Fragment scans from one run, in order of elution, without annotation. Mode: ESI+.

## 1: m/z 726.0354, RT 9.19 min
dominant [>20%]: 723.404 / 724.413 / 724.481
intermediate [5-20%]: 117.094 / 157.108 / 175.137 / 186.129 / 215.150 / 233.179 / 313.203 / 337.109 / 389.258 / 447.302 / 448.305 / 505.347 / 506.346 / 563.387 / 599.444 / 621.429 / 667.345 / 679.472 / 723.507
minor [<5%]: 331.222 / 680.471

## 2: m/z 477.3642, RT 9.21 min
dominant [>20%]: 477.364
intermediate [5-20%]: 462.418
minor [<5%]: 474.388 / 475.319 / 475.422

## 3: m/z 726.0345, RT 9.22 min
dominant [>20%]: 117.093 / 175.138 / 337.111 / 389.260 / 447.301 / 505.342 / 563.389 / 621.433 / 723.406 / 724.410 / 724.482
intermediate [5-20%]: 157.107 / 157.127 / 186.127 / 215.150 / 233.179 / 313.203 / 331.217 / 371.251 / 445.287 / 448.305 / 506.351 / 564.391 / 622.436 / 679.473 / 722.495 / 723.508

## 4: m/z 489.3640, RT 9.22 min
dominant [>20%]: 233.120 / 487.370 / 489.365
intermediate [5-20%]: 165.093 / 234.124 / 235.132 / 361.201
minor [<5%]: 90.979 / 240.921 / 251.132 / 305.137 / 308.908 / 417.265 / 473.327 / 487.293 / 487.845

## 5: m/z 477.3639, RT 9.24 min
dominant [>20%]: 477.364
intermediate [5-20%]: 362.203 / 462.418
minor [<5%]: 249.075 / 250.070 / 305.136 / 306.138 / 307.147 / 361.196 / 363.208 / 418.266 / 463.428 / 475.318 / 475.353 / 475.415 / 475.816

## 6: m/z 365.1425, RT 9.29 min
dominant [>20%]: 158.967 / 365.143
intermediate [5-20%]: 90.978 / 226.953 / 243.106
minor [<5%]: 105.036 / 300.884 / 363.218

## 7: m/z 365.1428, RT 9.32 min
dominant [>20%]: 365.144
intermediate [5-20%]: 90.978 / 158.968 / 226.955
minor [<5%]: 105.036 / 243.106 / 300.889 / 363.386

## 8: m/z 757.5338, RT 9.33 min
dominant [>20%]: 757.534
minor [<5%]: 117.094 / 175.136 / 389.260 / 447.300 / 563.388 / 728.520 / 754.009 / 754.516 / 755.524 / 755.570

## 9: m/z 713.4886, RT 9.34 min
dominant [>20%]: 713.488
minor [<5%]: 117.093 / 279.239 / 306.287 / 389.255 / 399.218 / 401.235 / 416.323 / 417.255 / 447.299 / 505.345 / 563.384 / 621.424 / 643.445 / 645.466 / 677.479 / 679.469 / 690.488 / 690.990 / 691.493 / 696.603 / 709.473 / 709.984 / 710.255 / 710.485 / 711.431 / 711.488 / 711.546

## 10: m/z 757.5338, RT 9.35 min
dominant [>20%]: 757.534
minor [<5%]: 117.093 / 389.258 / 447.301 / 505.343 / 563.382 / 621.430 / 754.007 / 754.520 / 755.522 / 755.567

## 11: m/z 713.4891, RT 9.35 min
dominant [>20%]: 713.488
minor [<5%]: 389.258 / 399.221 / 414.310 / 447.299 / 475.292 / 621.425 / 643.441 / 677.492 / 690.484 / 690.994 / 691.487 / 691.993 / 696.604 / 709.981 / 710.247 / 710.484 / 710.574 / 710.991 / 711.437 / 711.543 / 711.982

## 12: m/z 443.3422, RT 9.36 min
dominant [>20%]: 443.343
intermediate [5-20%]: 315.101 / 389.176
minor [<5%]: 95.088 / 109.103 / 123.121 / 255.218 / 441.325

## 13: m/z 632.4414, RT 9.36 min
dominant [>20%]: 632.441
intermediate [5-20%]: 158.968 / 226.957 / 477.364 / 629.425 / 629.499 / 630.416
minor [<5%]: 90.977 / 333.210 / 334.216 / 337.108 / 561.381 / 561.431 / 564.430 / 610.375 / 611.423 / 611.934 / 629.582 / 629.637 / 629.757 / 629.901 / 630.070 / 630.500 / 630.926

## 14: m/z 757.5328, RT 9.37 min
dominant [>20%]: 757.534
minor [<5%]: 117.093 / 389.258 / 447.302 / 505.344 / 563.386 / 621.430

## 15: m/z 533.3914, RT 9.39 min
dominant [>20%]: 531.394 / 533.391
minor [<5%]: 249.116 / 337.114 / 530.382

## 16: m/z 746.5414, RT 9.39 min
dominant [>20%]: 115.077 / 117.093 / 157.106 / 157.125 / 175.136 / 186.129 / 233.178 / 255.161 / 313.203 / 331.218 / 389.259 / 447.300 / 448.306 / 505.345 / 506.350 / 563.389 / 564.392 / 621.428 / 679.473 / 680.478 / 713.488 / 713.991 / 737.515 / 743.521 / 744.512
intermediate [5-20%]: 738.523 / 743.265 / 746.547

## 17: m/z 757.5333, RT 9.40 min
dominant [>20%]: 757.533
minor [<5%]: 117.094 / 389.258 / 447.301 / 505.344

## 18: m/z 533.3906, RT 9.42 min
dominant [>20%]: 533.392
intermediate [5-20%]: 531.397
minor [<5%]: 249.115 / 530.385

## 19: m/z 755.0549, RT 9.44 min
dominant [>20%]: 117.094 / 157.107 / 175.136 / 186.128 / 215.149 / 233.180 / 313.205 / 331.213 / 371.246 / 389.258 / 390.261 / 447.300 / 448.308 / 505.342 / 506.345 / 563.389 / 621.429 / 679.472 / 737.513 / 751.531 / 752.505 / 752.531 / 753.506 / 753.554
intermediate [5-20%]: 157.126 / 457.321 / 680.476

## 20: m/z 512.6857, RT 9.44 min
dominant [>20%]: 512.684
intermediate [5-20%]: 158.968 / 167.111 / 209.121 / 226.956 / 233.120 / 509.355 / 509.434 / 510.320 / 510.432

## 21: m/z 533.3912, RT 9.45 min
dominant [>20%]: 533.391
intermediate [5-20%]: 531.394
minor [<5%]: 249.116 / 275.129

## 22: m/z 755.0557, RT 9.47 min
dominant [>20%]: 117.093 / 157.107 / 175.138 / 186.128 / 215.148 / 331.216 / 389.259 / 390.264 / 445.242 / 447.303 / 448.304 / 503.332 / 505.341 / 506.349 / 563.387 / 564.392 / 619.410 / 621.431 / 679.470 / 720.498 / 737.513 / 738.513 / 751.527 / 751.840 / 752.521 / 753.004 / 753.547
intermediate [5-20%]: 755.052

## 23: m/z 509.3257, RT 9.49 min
dominant [>20%]: 509.323
intermediate [5-20%]: 209.117 / 488.433 / 489.435 / 490.431 / 506.408 / 506.448 / 507.324 / 507.384 / 507.464

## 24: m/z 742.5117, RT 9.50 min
dominant [>20%]: 742.510
intermediate [5-20%]: 739.578
minor [<5%]: 87.046 / 115.078 / 117.094 / 157.126 / 175.137 / 331.217 / 337.113 / 389.259 / 401.305 / 447.298 / 505.344 / 506.343 / 563.389 / 621.427 / 679.472 / 717.814 / 719.505 / 720.013 / 738.531 / 738.552 / 739.514 / 739.700 / 739.909 / 740.106 / 740.504 / 740.588

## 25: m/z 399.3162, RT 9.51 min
dominant [>20%]: 399.315
intermediate [5-20%]: 397.300
minor [<5%]: 129.989 / 340.365

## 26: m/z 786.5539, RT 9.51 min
dominant [>20%]: 786.555
minor [<5%]: 117.093 / 175.139 / 233.178 / 260.240 / 337.112 / 389.255 / 447.296 / 505.341 / 679.472 / 717.514 / 756.531 / 757.018 / 757.536 / 758.036 / 758.529 / 783.560 / 783.609 / 783.892 / 784.147 / 784.224 / 784.558 / 784.596

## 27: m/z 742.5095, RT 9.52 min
dominant [>20%]: 742.511
minor [<5%]: 87.047 / 117.095 / 175.135 / 226.952 / 313.207 / 331.218 / 337.114 / 389.259 / 447.298 / 505.345 / 506.353 / 563.384 / 621.433 / 679.473 / 719.508 / 720.012 / 720.508 / 737.511 / 739.132 / 739.518 / 739.583 / 739.700 / 739.912 / 740.111 / 740.323 / 740.510 / 740.583

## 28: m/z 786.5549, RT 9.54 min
dominant [>20%]: 786.555
minor [<5%]: 175.137 / 186.129 / 389.260 / 447.302 / 505.343 / 563.390 / 757.531 / 758.034 / 783.555 / 783.608 / 784.610

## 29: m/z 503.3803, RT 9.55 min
dominant [>20%]: 219.103 / 503.379
intermediate [5-20%]: 217.091 / 220.106 / 237.113 / 252.882 / 300.889 / 322.877 / 488.434 / 501.376
minor [<5%]: 161.023 / 226.953 / 365.140 / 461.346 / 500.372

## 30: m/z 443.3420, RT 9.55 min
dominant [>20%]: 443.342
intermediate [5-20%]: 179.073 / 389.178 / 441.325
minor [<5%]: 233.086 / 240.921 / 259.038 / 315.106 / 333.114

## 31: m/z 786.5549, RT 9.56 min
dominant [>20%]: 786.555
minor [<5%]: 389.257 / 447.301 / 505.342 / 563.387 / 621.429 / 783.616

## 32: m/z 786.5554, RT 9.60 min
dominant [>20%]: 786.555
minor [<5%]: 117.094 / 389.259 / 447.301 / 505.344 / 563.386 / 621.432

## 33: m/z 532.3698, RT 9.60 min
dominant [>20%]: 532.370
intermediate [5-20%]: 261.150 / 275.167
minor [<5%]: 90.979 / 158.964 / 233.118 / 276.165 / 371.254 / 389.254 / 447.297 / 529.328 / 529.392 / 530.031 / 530.396 / 530.696

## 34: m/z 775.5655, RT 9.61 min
dominant [>20%]: 115.078 / 117.094 / 157.108 / 157.122 / 175.137 / 186.128 / 233.179 / 313.207 / 331.214 / 389.258 / 447.300 / 505.345 / 506.343 / 563.388 / 564.390 / 621.428 / 679.472 / 737.512 / 772.538 / 773.558
intermediate [5-20%]: 371.247 / 390.264 / 448.304 / 622.433 / 680.474 / 738.516 / 772.031 / 773.040

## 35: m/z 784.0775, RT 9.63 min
dominant [>20%]: 115.078 / 117.094 / 157.108 / 157.125 / 175.136 / 186.129 / 215.149 / 233.181 / 313.203 / 331.215 / 389.258 / 447.301 / 505.342 / 563.385 / 564.389 / 621.429 / 622.434 / 679.475 / 680.474 / 737.512 / 738.520 / 780.868 / 781.200 / 781.539 / 782.561
intermediate [5-20%]: 273.192 / 503.326

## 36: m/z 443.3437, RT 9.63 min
dominant [>20%]: 443.343
intermediate [5-20%]: 441.323
minor [<5%]: 90.978 / 129.990 / 179.072 / 259.036 / 389.176 / 390.176

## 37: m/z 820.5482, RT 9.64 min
dominant [>20%]: 786.556 / 787.057 / 787.558 / 788.060
minor [<5%]: 785.548 / 786.045 / 786.934 / 788.560 / 803.240 / 817.580

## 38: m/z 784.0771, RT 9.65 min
dominant [>20%]: 115.078 / 117.093 / 157.108 / 157.124 / 175.135 / 186.128 / 233.179 / 313.208 / 331.216 / 389.256 / 447.301 / 448.305 / 505.344 / 506.347 / 563.388 / 564.387 / 621.429 / 622.444 / 679.472 / 680.479 / 737.517 / 780.545 / 780.865 / 781.203 / 781.532 / 781.589 / 782.536

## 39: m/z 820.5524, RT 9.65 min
dominant [>20%]: 786.556 / 787.058 / 787.559
intermediate [5-20%]: 785.547 / 788.058
minor [<5%]: 786.045 / 788.562 / 802.902 / 803.240 / 816.578 / 817.075 / 817.564

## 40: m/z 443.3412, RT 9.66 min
dominant [>20%]: 443.342
intermediate [5-20%]: 179.072 / 389.173
minor [<5%]: 259.037 / 315.100 / 333.111 / 441.331

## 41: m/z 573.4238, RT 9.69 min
dominant [>20%]: 317.179 / 318.183 / 573.425
intermediate [5-20%]: 261.114 / 319.196 / 337.109 / 571.408 / 571.445
minor [<5%]: 233.120 / 240.924 / 315.162 / 320.194 / 570.453

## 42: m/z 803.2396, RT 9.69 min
dominant [>20%]: 803.238
intermediate [5-20%]: 771.534 / 772.033 / 801.560
minor [<5%]: 117.094 / 175.138 / 186.129 / 313.206 / 389.254 / 438.303 / 447.307 / 467.318 / 505.343 / 563.389 / 583.404 / 621.428 / 679.474 / 737.511 / 769.449 / 772.535 / 781.191 / 781.531 / 790.808 / 795.570 / 799.566 / 799.857 / 800.195 / 800.545

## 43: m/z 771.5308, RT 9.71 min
dominant [>20%]: 771.532
minor [<5%]: 99.083 / 115.079 / 117.094 / 157.107 / 175.138 / 186.126 / 226.956 / 233.180 / 337.111 / 389.262 / 447.301 / 505.340 / 563.388 / 621.422 / 622.425 / 679.472 / 680.472 / 737.519 / 748.527 / 749.030 / 768.511 / 768.789 / 769.034 / 769.287 / 769.449 / 769.546 / 769.946

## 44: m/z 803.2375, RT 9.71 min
dominant [>20%]: 803.238
intermediate [5-20%]: 771.532 / 772.033 / 801.559
minor [<5%]: 117.096 / 175.136 / 226.954 / 233.180 / 389.262 / 409.776 / 438.292 / 447.303 / 467.318 / 496.339 / 496.839 / 505.343 / 525.361 / 525.862 / 621.429 / 622.439 / 679.475 / 737.524 / 772.535 / 795.550 / 799.547 / 799.867 / 800.196 / 800.550

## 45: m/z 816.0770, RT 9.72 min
dominant [>20%]: 816.079
intermediate [5-20%]: 786.558 / 787.057
minor [<5%]: 117.094 / 157.127 / 175.138 / 447.302 / 505.341 / 505.400 / 563.388 / 737.516 / 785.542 / 786.045 / 787.555 / 812.560 / 812.812 / 813.060 / 813.323 / 813.466 / 813.564 / 813.975 / 814.189 / 814.476 / 814.555

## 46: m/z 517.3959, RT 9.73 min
dominant [>20%]: 233.119 / 517.396
intermediate [5-20%]: 234.122 / 235.135
minor [<5%]: 251.128 / 515.375

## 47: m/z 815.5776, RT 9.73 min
dominant [>20%]: 815.578
minor [<5%]: 117.094 / 157.109 / 175.138 / 186.129 / 447.302 / 563.384 / 679.474 / 737.512 / 786.556 / 787.055 / 812.544 / 812.813 / 813.064 / 813.318 / 813.467 / 813.568

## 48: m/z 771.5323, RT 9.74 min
dominant [>20%]: 771.532
minor [<5%]: 87.048 / 157.118 / 175.137 / 200.126 / 226.957 / 362.936 / 389.258 / 430.922 / 447.301 / 505.338 / 563.389 / 621.427 / 679.466 / 737.517 / 748.528 / 749.054 / 749.537 / 757.513 / 768.533 / 768.791 / 769.043 / 769.285 / 769.449 / 769.545 / 769.787 / 769.945

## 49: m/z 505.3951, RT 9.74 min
dominant [>20%]: 505.397
intermediate [5-20%]: 503.371
minor [<5%]: 90.977 / 488.437 / 502.387 / 503.315

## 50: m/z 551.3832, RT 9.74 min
dominant [>20%]: 551.382
intermediate [5-20%]: 142.942 / 265.147 / 548.413 / 549.419
minor [<5%]: 160.953 / 266.150 / 338.115 / 415.326 / 519.341 / 548.520 / 549.343

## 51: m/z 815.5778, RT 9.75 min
dominant [>20%]: 815.577
minor [<5%]: 117.094 / 389.258 / 447.300 / 505.343 / 563.385 / 621.429 / 679.472 / 737.518 / 786.555

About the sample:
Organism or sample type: Homo sapiens
Instrument: impact
Run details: clinical group: healthy; extract: methanol-water (1:1); material: feces; method: C18 reverse phase, positive ESI, Bruker Maxis Impact
Study: SEED Grants - - Fecal
Tags: GNPS, SEED Grants, Metabolomics, Fecal
